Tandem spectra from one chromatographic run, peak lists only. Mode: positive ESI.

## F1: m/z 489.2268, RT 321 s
181.0662 12 / 189.1622 9 / 193.0834 18 / 203.0874 9 / 210.0749 8 / 219.1106 9 / 220.1187 10 / 223.1066 8 / 225.0935 18 / 243.0998 8 /
249.1122 100 / 250.1148 27 / 271.0669 8 / 402.1230 8

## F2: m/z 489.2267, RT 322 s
211.0087 32 / 237.0897 33 / 249.0731 18 / 249.1111 100 / 250.1142 18 / 267.1342 16 / 304.9971 18 / 313.1262 16 / 324.1967 23 / 344.2598 23 /
358.1952 18 / 390.1502 23 / 410.1782 18 / 411.1713 19

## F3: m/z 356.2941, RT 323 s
200.1452 54 / 215.1428 17 / 255.2159 13 / 256.2194 10 / 257.1916 27 / 258.1956 11 / 272.1451 72 / 273.1520 13 / 274.1444 10 / 285.1110 10 /
286.2514 24 / 308.2114 13 / 354.2218 100 / 356.2942 22

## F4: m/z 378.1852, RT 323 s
216.0926 2 / 217.1035 2 / 230.0977 3 / 242.0956 2 / 243.1019 12 / 244.1113 100 / 245.1140 13 / 360.1738 48 / 361.1779 12 / 376.2644 2 /
378.1849 4

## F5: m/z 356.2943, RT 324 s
200.1460 35 / 215.1422 24 / 231.2130 9 / 237.1338 9 / 246.2373 10 / 255.2077 9 / 257.1909 30 / 272.1466 45 / 273.1487 18 / 291.2224 12 /
303.2263 12 / 307.1997 11 / 308.2113 16 / 354.2204 100

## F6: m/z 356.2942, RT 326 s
200.1436 15 / 201.1447 6 / 208.0783 8 / 215.1410 8 / 245.2282 21 / 246.2269 9 / 257.1889 9 / 268.2552 6 / 272.1423 86 / 273.1462 27 /
275.1224 14 / 275.1398 9 / 308.2162 13 / 354.2231 100

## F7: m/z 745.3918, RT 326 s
217.1252 3 / 218.1567 4 / 264.1817 3 / 376.1197 3 / 384.4509 3 / 388.1004 3 / 409.1607 100 / 410.1641 30 / 411.1583 12 / 412.1662 3 /
555.2236 3 / 594.6410 3 / 604.5314 4 / 742.4210 3

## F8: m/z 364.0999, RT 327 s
170.0668 2 / 177.0720 2 / 185.0953 12 / 195.0797 17 / 197.0567 2 / 198.0668 4 / 201.1633 3 / 213.0903 100 / 214.0953 12 / 215.0981 2 /
215.1792 3

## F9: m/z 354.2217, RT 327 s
171.0289 5 / 200.1422 23 / 231.2024 8 / 237.0703 6 / 243.9967 6 / 245.1517 5 / 254.1177 5 / 272.1446 43 / 273.1469 5 / 282.1487 5 /
307.2065 8 / 308.2023 5 / 338.0752 8 / 354.2215 100

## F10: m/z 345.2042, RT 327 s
180.1416 30 / 183.0748 23 / 211.1073 23 / 213.0262 26 / 213.1604 22 / 231.1391 22 / 247.1589 28 / 261.1108 24 / 262.1581 83 / 263.1640 47 /
267.0325 26 / 274.2573 24 / 343.2736 23 / 345.2027 100

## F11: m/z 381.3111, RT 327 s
177.0699 8 / 199.1097 8 / 213.0892 100 / 213.1601 17 / 214.0871 15 / 217.0969 8 / 225.0997 13 / 237.0903 10 / 239.1794 13 / 254.0643 8 /
296.1666 8 / 336.1917 8 / 361.1729 16 / 364.0100 11

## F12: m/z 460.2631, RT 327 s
213.0943 4 / 244.1121 100 / 245.1132 12 / 246.1192 5 / 279.2318 5 / 326.1907 11 / 327.2002 7 / 360.1752 36 / 361.1739 11 / 371.2137 4 /
378.3314 4 / 442.2499 3 / 452.2975 3 / 460.2648 9

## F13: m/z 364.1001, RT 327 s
185.0958 17 / 194.0717 2 / 195.0803 16 / 196.0826 2 / 198.0679 8 / 213.0911 100 / 214.0932 15 / 225.0906 2 / 257.2273 4

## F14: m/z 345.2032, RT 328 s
183.0487 33 / 192.1348 23 / 244.0002 23 / 261.1054 27 / 261.1425 43 / 262.1598 100 / 263.1621 49 / 273.8865 21 / 298.0196 24 / 303.1043 21 /
305.0779 21 / 325.0604 21 / 343.2743 45 / 345.2055 93

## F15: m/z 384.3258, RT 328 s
197.0966 16 / 199.1714 14 / 199.1870 13 / 213.0860 32 / 214.0987 21 / 225.0976 25 / 243.1010 13 / 257.1931 23 / 314.2865 18 / 328.1151 14 /
366.2844 13 / 366.3140 20 / 382.2826 16 / 384.3226 100

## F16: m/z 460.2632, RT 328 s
217.0960 5 / 232.0992 4 / 243.0989 7 / 244.1128 100 / 245.1143 23 / 277.0861 4 / 294.0598 5 / 326.1867 11 / 360.1720 46 / 361.1837 16 /
362.2751 5 / 378.1892 5 / 456.0905 5 / 460.2686 10

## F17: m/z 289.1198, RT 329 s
175.1523 38 / 195.0714 30 / 196.0742 27 / 199.1131 25 / 208.1688 100 / 213.0075 27 / 216.1188 27 / 228.1326 25 / 229.0990 28 / 243.1224 61 /
261.1412 42 / 273.2175 66 / 285.0981 33 / 287.1313 32

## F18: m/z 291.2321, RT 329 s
175.1106 52 / 180.1326 54 / 193.1407 100 / 205.0998 84 / 205.1248 52 / 207.1835 60 / 208.1242 60 / 208.1666 55 / 217.1528 52 / 223.1857 66 /
243.9962 51 / 245.2227 67 / 250.1212 55 / 258.1088 79

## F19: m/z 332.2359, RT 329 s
200.1446 18 / 203.1452 6 / 211.9842 6 / 213.0829 5 / 248.1401 33 / 249.1413 15 / 250.1580 84 / 251.1667 6 / 255.2091 7 / 285.2217 7 /
287.1647 5 / 313.1927 5 / 330.2325 29 / 332.2397 100

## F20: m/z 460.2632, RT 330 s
225.0897 3 / 242.0983 2 / 243.1050 3 / 244.1125 100 / 245.1152 18 / 246.1197 2 / 326.1898 10 / 327.1969 3 / 360.1750 51 / 361.1767 12 /
460.2606 11

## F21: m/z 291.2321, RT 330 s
178.1199 23 / 193.1430 42 / 197.1022 36 / 208.1694 100 / 215.0823 56 / 243.0928 28 / 245.2280 31 / 259.0406 33 / 261.0897 24 / 261.1603 44 /
265.1283 32 / 272.0793 28 / 272.1003 45 / 274.1589 24

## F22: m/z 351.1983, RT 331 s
173.1360 26 / 210.1311 22 / 229.1937 74 / 251.1403 51 / 255.2074 100 / 256.2213 26 / 270.1893 49 / 272.1439 29 / 301.2196 22 / 305.1912 88 /
306.1990 39 / 307.2052 30 / 334.1199 36 / 337.0751 22

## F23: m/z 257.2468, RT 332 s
165.9769 64 / 166.0275 39 / 166.9822 100 / 184.8342 24 / 191.0872 35 / 202.0763 35 / 203.0871 22 / 211.0665 32 / 222.1364 30 / 225.0567 22 /
227.0389 26 / 229.1124 25 / 240.0910 36 / 244.0843 44

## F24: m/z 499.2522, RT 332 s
179.1173 5 / 195.1153 4 / 219.0815 4 / 237.0865 11 / 257.1021 4 / 327.0546 4 / 331.1266 6 / 351.0155 4 / 366.0866 4 / 387.1552 5 /
462.2596 4 / 479.1758 4 / 496.3103 4 / 499.2523 100

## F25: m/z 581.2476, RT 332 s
197.0947 18 / 213.0921 20 / 219.1189 12 / 225.0916 100 / 237.0877 13 / 270.0555 15 / 301.1331 11 / 331.1341 15 / 376.0956 43 / 377.1099 15 /
464.1324 12 / 475.2158 18 / 521.2363 10 / 581.2486 16

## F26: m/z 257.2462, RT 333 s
165.9755 62 / 174.1037 58 / 178.0762 59 / 179.0842 66 / 197.0937 82 / 199.1411 59 / 202.1026 51 / 211.1422 64 / 216.0815 84 / 220.0211 66 /
223.1539 100 / 227.0421 64 / 239.0955 60 / 240.1050 50

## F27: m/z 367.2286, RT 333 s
179.0972 25 / 187.1427 21 / 201.1643 23 / 202.1705 29 / 226.1308 24 / 233.1492 24 / 257.2235 100 / 258.2265 25 / 270.1846 22 / 285.2165 18 /
299.1394 19 / 337.2145 18 / 348.2619 32 / 348.2852 18

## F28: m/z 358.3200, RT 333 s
197.1062 7 / 201.1277 6 / 211.1075 6 / 217.0971 11 / 222.0948 6 / 223.1665 5 / 230.1082 6 / 244.1176 6 / 247.2160 100 / 248.2162 12 /
267.0856 6 / 276.1446 5 / 313.1337 5 / 316.1895 7

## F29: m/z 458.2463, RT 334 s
225.0847 3 / 244.1102 100 / 245.1126 20 / 326.1883 7 / 327.1844 3 / 332.1329 2 / 340.1555 3 / 340.1777 2 / 353.2442 2 / 360.1769 2 /
376.1682 77 / 377.1728 25 / 378.1769 2 / 458.2454 13

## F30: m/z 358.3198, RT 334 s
181.0999 8 / 181.1317 9 / 198.1074 10 / 220.1256 9 / 230.1889 17 / 247.2140 100 / 248.2292 20 / 274.1559 7 / 278.1592 9 / 303.0609 8 /
328.2999 7 / 330.2307 8 / 339.1822 8 / 354.1974 7

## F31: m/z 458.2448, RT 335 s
242.0942 7 / 244.1102 100 / 245.1160 19 / 246.1154 6 / 274.1275 6 / 281.2053 5 / 326.1873 10 / 358.1554 7 / 360.1711 7 / 376.1668 100 /
376.2063 6 / 377.1714 17 / 378.2056 6 / 458.2483 6

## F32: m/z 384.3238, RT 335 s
183.1181 8 / 187.1431 4 / 197.1349 6 / 215.1415 13 / 216.0939 3 / 225.0908 3 / 239.1774 4 / 257.1880 17 / 258.1917 4 / 269.0602 3 /
354.2055 3 / 364.1651 8 / 382.3043 4 / 384.3228 100

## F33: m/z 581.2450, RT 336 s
197.0945 41 / 211.0734 15 / 213.0915 18 / 218.1530 21 / 225.0890 100 / 227.1040 19 / 233.1081 22 / 270.0581 46 / 331.1317 15 / 376.0963 83 /
377.1041 15 / 393.7186 16 / 460.2353 17 / 482.1484 13

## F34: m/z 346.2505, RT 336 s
184.1401 6 / 194.0109 6 / 200.1427 100 / 201.1460 18 / 218.0053 7 / 219.0018 7 / 229.0409 13 / 262.1565 40 / 263.0272 8 / 263.1648 14 /
264.1731 37 / 344.2366 83 / 344.2859 9 / 346.2475 59

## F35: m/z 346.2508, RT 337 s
185.0278 4 / 197.0897 5 / 200.1415 100 / 201.1446 12 / 218.1340 3 / 218.1998 3 / 245.0157 4 / 262.1573 70 / 263.1607 8 / 264.1734 36 /
265.1796 3 / 302.2499 3 / 344.2363 68 / 346.2488 69

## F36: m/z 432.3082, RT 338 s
173.1317 44 / 185.1326 45 / 207.1549 16 / 221.0544 20 / 223.1489 26 / 255.2025 16 / 258.2220 21 / 262.2576 15 / 265.1918 36 / 327.2331 99 /
328.2355 33 / 429.2803 44 / 430.2911 37 / 432.3095 100

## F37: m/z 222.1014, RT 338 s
174.1329 4 / 192.0016 4 / 193.0890 17 / 195.0886 17 / 196.0894 3 / 203.1378 4 / 209.0074 4 / 219.1306 4 / 220.1351 9 / 222.1009 100

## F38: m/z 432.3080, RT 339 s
173.1337 87 / 174.1325 23 / 183.1036 19 / 186.1344 18 / 215.0903 21 / 225.1615 33 / 239.1452 18 / 265.1879 31 / 327.2329 88 / 328.2327 41 /
329.2352 21 / 330.2232 21 / 430.2837 28 / 432.3054 100

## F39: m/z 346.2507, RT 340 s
200.1422 34 / 201.1447 5 / 262.1574 22 / 263.1598 5 / 264.1728 66 / 265.1753 11 / 266.1703 1 / 344.2333 31 / 346.2503 100

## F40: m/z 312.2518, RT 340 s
175.0813 11 / 181.0872 9 / 187.1089 12 / 194.1547 28 / 212.1655 62 / 213.1678 16 / 214.1658 10 / 215.0887 11 / 229.1436 10 / 243.9954 10 /
260.9746 10 / 266.2544 14 / 267.2531 16 / 310.2531 100

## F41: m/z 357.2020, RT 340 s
187.1128 8 / 214.0960 6 / 223.1121 14 / 265.1572 100 / 274.1881 6 / 276.1709 15 / 277.1812 11 / 280.2207 11 / 302.1947 6 / 309.2254 8 /
342.2154 6 / 343.1998 14 / 355.1894 6 / 357.2017 23

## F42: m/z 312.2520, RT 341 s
193.0918 17 / 194.1556 16 / 211.1040 15 / 212.1621 34 / 213.1688 24 / 227.1787 13 / 232.2022 14 / 246.0084 17 / 254.2447 32 / 282.1615 13 /
296.0964 16 / 297.1451 14 / 310.2105 23 / 310.2503 100

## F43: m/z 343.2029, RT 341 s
197.0951 13 / 198.0991 7 / 200.1420 48 / 211.1519 6 / 223.1108 7 / 226.1420 18 / 239.1422 9 / 260.1407 14 / 262.1560 40 / 263.1562 21 /
264.1713 100 / 265.1555 22 / 270.1495 8 / 298.2188 17

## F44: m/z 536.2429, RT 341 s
214.0853 13 / 214.1569 25 / 215.1608 13 / 218.1465 18 / 225.0941 14 / 237.0895 30 / 243.0853 14 / 296.1622 20 / 336.1964 18 / 356.1797 34 /
416.1983 46 / 476.2269 100 / 477.2271 14 / 536.2402 84

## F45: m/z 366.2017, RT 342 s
175.0708 10 / 202.0443 5 / 213.0929 12 / 215.0844 3 / 225.0909 6 / 232.0935 44 / 233.1058 4 / 247.1174 100 / 248.1188 13 / 256.1039 3 /
267.1128 8 / 301.1769 4 / 319.2021 4 / 366.1995 12

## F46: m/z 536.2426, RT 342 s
214.1556 31 / 218.1518 21 / 225.0880 30 / 230.1068 18 / 299.0424 17 / 356.1835 23 / 359.1788 22 / 393.1741 23 / 404.0646 17 / 416.2039 33 /
419.0340 19 / 476.2225 100 / 477.2352 24 / 536.2382 46

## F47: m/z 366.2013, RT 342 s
175.0712 64 / 187.1474 22 / 202.0389 12 / 220.1316 15 / 232.0928 82 / 233.0959 33 / 239.1387 13 / 247.1162 100 / 248.1206 21 / 253.0990 14 /
257.2233 38 / 258.2271 24 / 267.1117 40 / 366.2017 46

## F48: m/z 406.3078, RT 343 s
175.0169 27 / 183.1151 29 / 213.1645 27 / 215.0809 47 / 218.0636 27 / 225.0880 27 / 252.1951 27 / 275.0640 31 / 301.0266 29 / 309.2092 24 /
323.1792 26 / 331.1295 100 / 332.1334 62 / 387.1945 24

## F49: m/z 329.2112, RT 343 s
194.0707 33 / 205.0943 54 / 219.0800 35 / 225.0856 31 / 227.1591 43 / 247.0891 32 / 247.1495 37 / 249.1231 100 / 249.1506 90 / 283.2097 35 /
321.0107 37 / 321.2311 32 / 327.1887 36 / 329.2094 89

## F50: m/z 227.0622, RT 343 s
181.0608 3 / 181.1026 2 / 194.0805 11 / 195.0830 4 / 211.0380 2 / 225.0456 2 / 225.1967 3 / 227.0615 100

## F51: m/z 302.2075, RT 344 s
165.9783 10 / 168.9985 11 / 185.1337 18 / 193.0992 20 / 201.1622 21 / 209.1243 20 / 214.1567 12 / 240.2310 100 / 244.1268 12 / 268.0036 14 /
269.0742 12 / 286.2492 11 / 300.2652 36 / 302.2090 13

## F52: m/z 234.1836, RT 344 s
178.0765 17 / 189.0714 8 / 189.1240 9 / 191.0831 10 / 192.0925 7 / 192.1365 100 / 202.0744 17 / 203.0229 8 / 203.0903 7 / 209.0422 8 /
217.1047 9 / 218.1063 23 / 219.0055 8 / 219.0734 10

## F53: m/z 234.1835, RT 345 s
187.0335 7 / 189.1212 14 / 191.0881 8 / 192.1362 100 / 193.1418 21 / 199.0421 14 / 202.0444 8 / 203.0842 18 / 205.1026 8 / 205.1201 8 /
216.0633 7 / 217.1003 8 / 221.0865 8 / 234.1860 14

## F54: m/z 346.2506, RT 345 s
200.1416 24 / 201.1457 5 / 262.1593 3 / 264.1727 76 / 265.1755 16 / 266.1801 2 / 344.2351 2 / 346.2505 100

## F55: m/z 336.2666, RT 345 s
193.1030 2 / 194.1103 3 / 220.1648 4 / 221.1169 2 / 225.0474 2 / 229.1655 3 / 239.1655 4 / 252.1888 9 / 253.1747 3 / 254.1896 86 /
255.1896 20 / 258.0428 3 / 334.2505 3 / 336.2672 100

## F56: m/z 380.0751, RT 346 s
167.9926 16 / 171.1419 6 / 185.0926 18 / 195.0786 12 / 198.0647 16 / 204.0915 6 / 213.0889 100 / 214.0909 17 / 229.0991 17 / 231.1178 12 /
232.1165 7 / 253.1036 10 / 360.1717 7 / 378.2443 8

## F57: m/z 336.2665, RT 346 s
191.1406 3 / 211.1485 4 / 219.1192 3 / 220.1672 6 / 226.0504 6 / 238.1514 3 / 239.1638 8 / 240.1707 5 / 252.1910 5 / 253.1714 5 /
254.1878 100 / 255.1912 23 / 277.1887 4 / 336.2641 73

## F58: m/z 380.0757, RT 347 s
167.9870 11 / 170.0808 11 / 195.0787 15 / 198.0672 16 / 203.0830 14 / 213.0926 100 / 215.0903 16 / 216.0904 21 / 229.0979 28 / 231.1133 35 /
232.1154 17 / 252.1862 14 / 261.0929 11 / 378.1831 28

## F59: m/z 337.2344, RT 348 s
187.1431 13 / 197.1292 20 / 203.1397 15 / 213.0915 14 / 232.0782 20 / 240.1659 17 / 243.2129 16 / 254.1871 100 / 255.2120 18 / 256.1986 13 /
272.2111 13 / 273.2155 17 / 301.2140 21 / 335.2585 13

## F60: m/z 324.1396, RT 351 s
187.1471 29 / 217.1987 19 / 227.1354 19 / 232.0941 21 / 240.1707 55 / 243.1608 100 / 244.1667 28 / 276.1627 21 / 276.2517 22 / 277.1409 26 /
278.1451 37 / 279.1167 20 / 281.1887 32 / 322.2484 47

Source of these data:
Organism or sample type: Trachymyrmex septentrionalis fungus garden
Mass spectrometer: maXis
Sample: extract: dichloromethane/methanol; material: fungus garden; method: C18 reversed phase, ESI, maXis Q-TOF
Title: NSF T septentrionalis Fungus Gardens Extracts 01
